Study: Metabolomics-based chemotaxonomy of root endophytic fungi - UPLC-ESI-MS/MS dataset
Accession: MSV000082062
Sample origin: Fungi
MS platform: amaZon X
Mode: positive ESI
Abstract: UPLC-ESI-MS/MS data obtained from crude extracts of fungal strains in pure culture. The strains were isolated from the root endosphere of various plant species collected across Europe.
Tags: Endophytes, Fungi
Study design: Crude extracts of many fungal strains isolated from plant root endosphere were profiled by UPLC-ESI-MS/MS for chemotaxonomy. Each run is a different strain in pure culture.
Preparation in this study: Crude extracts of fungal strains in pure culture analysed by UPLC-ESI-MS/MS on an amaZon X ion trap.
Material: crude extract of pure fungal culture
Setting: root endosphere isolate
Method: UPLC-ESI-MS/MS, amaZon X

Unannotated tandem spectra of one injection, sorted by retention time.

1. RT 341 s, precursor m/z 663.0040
Product m/z:
341.075,342.069,343.014,344.009
norm. int.:
82,22,100,17

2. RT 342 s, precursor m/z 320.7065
Product m/z:
261.044,262.038,262.986,273.069,301.004,302.019,303.991
norm. int.:
100,11,4,4,65,13,6

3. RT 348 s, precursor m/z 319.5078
Product m/z:
261.044,263.002,272.033,273.030,301.015,302.009,304.004
norm. int.:
85,5,12,11,100,23,9

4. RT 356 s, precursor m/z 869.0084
Product m/z:
380.290,398.322,399.362,560.296,706.398,707.461,708.436,722.405,723.384,724.306
norm. int.:
8,79,16,4,100,41,7,98,54,8

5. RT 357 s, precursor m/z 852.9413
Product m/z:
380.353,398.335,399.316,706.428,707.392,708.400
norm. int.:
5,24,6,100,48,7

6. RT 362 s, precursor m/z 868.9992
Product m/z:
398.352,399.348,400.337,560.301,561.324,706.438,707.412,708.304,722.428,723.415,724.421
norm. int.:
23,9,4,5,6,80,35,4,100,37,10

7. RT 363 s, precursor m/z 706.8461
Product m/z:
371.045,380.328,398.301,399.326,560.363,561.338,562.368
norm. int.:
6,9,52,12,100,46,8

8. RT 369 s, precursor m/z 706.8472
Product m/z:
380.285,398.348,399.335,560.354,561.350,562.344
norm. int.:
8,36,13,100,34,6

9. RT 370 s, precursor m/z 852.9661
Product m/z:
398.319,399.343,560.381,706.411,707.405,708.438,850.468
norm. int.:
21,7,4,100,47,13,6

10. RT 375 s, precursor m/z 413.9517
Product m/z:
131.041,133.056,142.991,143.991,157.071,162.090,169.049,171.104,180.178,195.073,196.022,209.090,210.188,269.069,335.928,371.991,382.305,383.421,394.227,395.229,396.245,397.245,398.270,412.180
norm. int.:
8,4,5,4,4,4,11,6,5,5,7,7,6,8,4,4,15,9,23,5,100,16,4,5

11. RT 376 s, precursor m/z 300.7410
Product m/z:
240.027,240.997,242.005,242.980,255.962,257.018,257.951,271.053,272.023,273.073,285.085
norm. int.:
6,17,18,27,5,12,6,84,100,19,5

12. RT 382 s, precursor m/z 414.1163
Product m/z:
267.145,382.289,394.194,396.293,397.256,398.345,412.312
norm. int.:
11,5,5,78,40,7,100

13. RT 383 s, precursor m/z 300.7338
Product m/z:
240.029,241.035,242.033,243.013,255.990,257.117,258.006,271.027,272.025,273.029,282.016,283.037
norm. int.:
6,23,27,17,6,5,7,78,100,24,5,13

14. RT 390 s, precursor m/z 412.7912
Product m/z:
200.087,253.089,326.055,340.286,349.053,354.053,354.163,357.044,367.994,370.030,382.135,393.063,394.056,394.261,395.111,396.291,397.263,398.293
norm. int.:
4,8,4,7,5,20,4,4,5,5,4,39,14,9,18,100,8,4

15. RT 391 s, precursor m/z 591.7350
Product m/z:
515.075,527.154,531.081,532.121,533.085,534.043,549.059,555.071,572.049,573.066,574.047,575.094
norm. int.:
7,10,34,9,21,7,9,8,6,100,36,25

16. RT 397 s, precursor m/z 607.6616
Product m/z:
476.244,589.297,590.297,591.260
norm. int.:
11,100,28,5

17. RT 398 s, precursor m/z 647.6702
Product m/z:
500.307,557.293,558.304,575.221,585.288,586.268,601.314,602.412,603.259,604.262,605.253,611.328,619.322,620.353,629.283,630.286,631.298
norm. int.:
9,25,8,9,17,6,14,5,100,28,6,12,20,5,90,35,7

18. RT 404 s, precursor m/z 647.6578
Product m/z:
500.289,557.339,558.325,575.322,583.303,585.299,586.235,601.363,602.321,603.291,604.289,605.253,611.235,619.355,629.317,630.257,631.268,643.294
norm. int.:
8,21,6,8,4,13,5,14,7,100,24,5,9,20,87,30,7,8

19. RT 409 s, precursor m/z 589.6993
Product m/z:
181.157,209.111,210.105,268.106,294.127,322.137,323.138,381.180,382.211,393.195,394.174
norm. int.:
12,17,6,7,7,100,17,25,6,72,9

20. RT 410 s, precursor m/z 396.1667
Product m/z:
128.166,129.054,131.093,141.087,142.085,143.087,145.073,147.135,148.173,150.141,152.173,156.100,157.130,159.109,162.109,164.110,165.176,166.151,167.147,171.096,178.100,180.108,183.127,185.096,192.143,211.143,213.106,253.191,325.261,327.284,338.260,366.198,378.311,380.242,381.288,382.299
norm. int.:
5,9,6,5,12,14,13,6,9,29,39,8,40,10,13,52,12,100,12,24,13,5,5,11,12,6,13,8,21,9,5,6,18,17,21,6

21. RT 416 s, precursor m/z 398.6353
Product m/z:
122.053,127.990,130.103,131.034,132.116,132.992,142.991,145.119,147.067,150.115,156.021,157.000,159.108,168.868,171.077,172.183,172.945,182.959,185.121,211.047,211.176,212.080,213.160,223.200,225.022,225.247,243.209,251.085,253.180,327.280,328.302,369.178,380.366,382.309,383.370,384.272
norm. int.:
40,12,10,19,13,12,10,38,21,10,9,100,19,9,39,10,19,8,10,44,21,41,47,18,14,11,21,17,75,45,28,23,33,28,17,12

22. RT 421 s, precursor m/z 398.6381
Product m/z:
126.169,129.054,130.123,135.151,142.052,145.122,147.017,149.063,150.155,155.019,157.104,158.157,159.079,165.173,171.072,173.170,183.093,185.044,197.146,198.059,199.112,204.164,210.053,211.132,225.060,253.148,254.166,327.243,328.175,328.389,368.134,369.165,380.286,382.216,383.282,396.256
norm. int.:
35,15,11,8,11,12,13,8,8,17,41,7,19,8,18,12,15,10,15,6,9,13,7,21,9,50,15,100,9,8,42,7,27,52,45,30

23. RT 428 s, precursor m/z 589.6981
Product m/z:
181.119,209.124,210.157,268.083,293.932,322.149,323.176,365.198,381.163,393.180,394.133,476.182
norm. int.:
11,18,4,10,4,100,20,4,21,81,15,5

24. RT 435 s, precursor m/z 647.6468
Product m/z:
500.296,557.280,558.311,575.263,585.282,601.297,602.264,603.285,604.268,605.222,611.238,619.321,620.331,629.274,630.302
norm. int.:
9,19,6,6,14,17,5,100,30,4,6,16,7,77,29

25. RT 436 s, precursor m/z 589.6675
Product m/z:
181.095,209.078,268.146,294.123,295.166,296.155,322.160,323.166,381.195,393.198,394.226,506.265,531.070,547.047,570.161,573.074
norm. int.:
11,17,12,11,100,18,82,12,12,90,6,41,26,4,4,16

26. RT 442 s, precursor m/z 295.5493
Product m/z:
107.126,109.103,121.070,123.108,125.098,133.068,135.143,137.094,147.083,148.999,151.160,153.097,155.022,161.074,165.087,167.021,171.099,173.097,175.086,179.023,181.143,189.077,193.060,195.084,199.051,201.128,203.091,207.088,217.096,227.131,235.044,245.095,263.077,264.040,277.104,279.050
norm. int.:
9,56,30,27,41,17,25,31,22,11,14,38,70,18,13,28,17,13,30,14,11,45,100,8,10,9,18,52,44,15,17,37,99,9,16,10

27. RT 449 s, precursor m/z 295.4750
Product m/z:
107.108,109.096,111.090,121.099,125.083,133.115,135.054,139.051,147.084,149.101,151.098,153.018,155.031,161.135,167.045,171.096,175.087,177.169,179.031,189.095,193.030,195.121,199.066,203.130,207.101,217.138,221.064,235.113,245.086,246.000,248.007,259.239,263.096,264.098,276.198,277.171
norm. int.:
27,46,22,26,32,14,17,25,17,31,27,38,58,31,21,19,28,21,16,65,77,12,20,40,65,30,15,21,31,17,18,13,55,11,17,100

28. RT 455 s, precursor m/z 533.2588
Product m/z:
469.001,471.032,475.112,486.045,487.066,488.026,489.064,490.054,500.010,503.049,504.058,505.056,506.110,515.020,516.023,517.008,518.072
norm. int.:
4,4,5,12,15,4,6,9,5,6,7,9,4,100,29,7,5

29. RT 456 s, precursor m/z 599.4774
Product m/z:
242.959,289.079,303.111,354.214,397.170,467.210,493.182,505.991,511.315,527.009,528.042,540.057,542.051,543.005,546.134,548.305,549.245,552.877,553.281,553.891,554.996,555.264,556.036,557.043,558.021,565.039,566.995,567.953,568.970,579.987,580.346,580.997,581.429,582.075,583.055,597.134
norm. int.:
16,14,19,15,15,22,15,14,15,13,16,26,21,32,16,25,13,13,13,26,37,42,50,31,21,27,14,31,19,60,30,100,26,88,50,13

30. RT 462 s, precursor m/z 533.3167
Product m/z:
421.230,469.002,470.086,470.985,485.982,487.062,498.050,500.008,504.117,504.996,515.023,515.976,517.031
norm. int.:
6,7,4,6,14,8,5,7,5,6,100,25,5

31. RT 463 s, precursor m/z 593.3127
Product m/z:
186.024,214.146,215.132,228.135,348.128,360.214,361.237,362.146,380.191,441.238,507.149,518.252,557.167,558.179,559.211,562.240,574.028,575.233,577.221,578.201
norm. int.:
7,38,8,41,6,5,4,6,9,20,9,5,8,7,4,6,8,25,100,6

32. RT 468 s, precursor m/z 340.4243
Product m/z:
130.056,142.045,155.070,197.109,199.094,205.150,209.075,211.149,212.096,223.031,225.113,227.167,249.130,251.154,252.148,253.110,254.142,261.087,266.142,277.141,278.135,279.163,280.126,281.108,292.105,294.196,295.171,304.120,305.070,305.215,306.055,310.177,311.123,312.112,322.166,323.133
norm. int.:
25,4,5,4,24,6,5,100,13,6,5,4,6,25,7,25,6,7,4,13,6,27,6,6,7,11,18,11,28,5,5,22,19,15,56,26

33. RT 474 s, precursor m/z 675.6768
Product m/z:
528.366,585.293,586.358,603.334,604.260,613.280,614.293,629.348,630.384,631.310,632.324,633.317,639.277,647.352,657.326,658.306,659.294
norm. int.:
6,19,7,7,5,15,5,14,4,100,34,7,7,17,63,23,6

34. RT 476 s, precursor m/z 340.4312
Product m/z:
130.056,142.088,155.122,156.086,169.121,185.189,199.170,211.159,212.162,223.125,225.169,227.192,237.128,249.104,251.151,252.138,253.146,261.139,268.240,277.156,278.184,279.163,280.155,281.101,282.130,292.149,293.124,294.148,295.152,304.118,305.128,310.159,311.131,312.128,322.121,323.107
norm. int.:
28,7,15,8,8,9,25,100,16,10,12,8,7,7,53,12,30,11,13,16,13,39,17,35,11,96,16,17,21,17,41,55,40,17,62,34

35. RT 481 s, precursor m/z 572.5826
Product m/z:
175.120,210.089,211.093,228.196,273.277,327.173,328.105,342.147,359.815,360.156,455.217,459.266,460.335,511.072,516.970,532.014,536.284,554.259,555.245,555.983,557.064,560.063
norm. int.:
9,30,5,14,6,25,4,10,5,23,19,32,5,5,5,4,16,100,34,6,6,5

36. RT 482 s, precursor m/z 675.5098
Product m/z:
528.278,535.228,585.328,586.328,603.339,613.323,614.320,629.365,630.331,631.284,632.350,633.271,639.343,640.332,647.363,657.330,658.355,659.025,659.327
norm. int.:
8,5,20,12,8,24,10,18,9,100,37,7,6,5,17,75,29,4,7

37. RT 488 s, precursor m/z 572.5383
Product m/z:
175.190,288.114,306.093,324.159,332.097,342.163,343.168,344.128,360.186,361.166,386.203,398.119,410.166,424.157,448.225,462.185,500.212,518.197,536.232,537.307,543.045,553.581,554.248,555.194,556.058,556.261
norm. int.:
11,6,9,12,5,36,9,4,31,7,6,14,5,7,6,6,7,16,14,7,7,5,100,30,6,5

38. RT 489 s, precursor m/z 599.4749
Product m/z:
198.134,220.106,221.093,251.004,351.086,352.208,353.246,384.201,385.166,402.190,465.319,529.107,555.138,557.012,558.102,558.986,581.036,582.040,583.025
norm. int.:
7,26,5,7,16,100,15,8,5,31,7,5,13,26,5,5,11,8,7

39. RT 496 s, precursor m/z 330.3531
Product m/z:
142.034,143.029,161.147,302.126,303.114
norm. int.:
61,5,8,100,16

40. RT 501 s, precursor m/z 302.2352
Product m/z:
105.111,142.044,161.086,173.077,230.246,244.052,271.984,273.972,278.804,282.108,283.066,284.199
norm. int.:
14,100,20,4,6,5,21,5,5,6,15,7
